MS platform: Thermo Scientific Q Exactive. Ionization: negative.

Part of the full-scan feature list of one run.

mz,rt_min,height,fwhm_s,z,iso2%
559.337,2.74,2.3e6,6,-,-
96.970,2.74,7.1e6,31,-,-
558.334,2.75,7.8e6,6,-,-
72.943,2.77,4.1e6,25,-,-
87.973,2.77,3.6e6,23,-,-
89.970,2.77,2.5e6,24,-,-
142.973,2.77,5.7e6,24,-,-
70.946,2.77,4.8e6,25,-,-
301.983,2.78,1.6e6,24,-,-
144.970,2.80,1.9e6,24,-,-
197.973,2.86,2.6e6,25,-,-
140.976,2.86,5.8e6,24,-,-
193.979,2.86,4.2e6,25,-,-
195.976,2.87,5.4e6,24,-,-
143.071,2.99,1.6e6,36,-,-
92.928,3.03,5.1e6,48,-,-
94.925,3.10,3.6e6,48,-,-
254.982,3.24,7.4e6,8,1,5
86.000,3.24,2.2e6,16,-,-
141.017,3.25,4.0e6,32,1,-
142.973,3.37,1.9e6,7,-,-
158.061,3.60,1.3e7,30,1,1
78.919,3.69,3.0e6,11,-,-
80.917,3.71,3.4e6,11,-,-
283.265,3.73,1.0e7,13,1,2
365.247,3.73,2.0e6,20,-,-
255.233,3.81,1.1e7,10,1,1
189.004,3.92,6.7e6,10,1,-
89.025,3.92,2.8e6,13,1,-
248.998,3.92,2.3e6,9,1,-
161.009,3.92,2.2e6,11,1,-
117.019,3.93,3.1e6,11,1,-
157.123,4.01,1.9e6,6,1,-
173.046,4.02,4.3e6,19,1,-
167.035,4.02,1.8e6,5,1,-
143.108,4.02,1.7e6,4,1,-
213.150,4.03,1.2e7,3,1,-
215.093,4.03,7.6e6,6,1,-
241.145,4.03,3.8e6,3,1,-
229.108,4.03,3.7e6,4,1,-
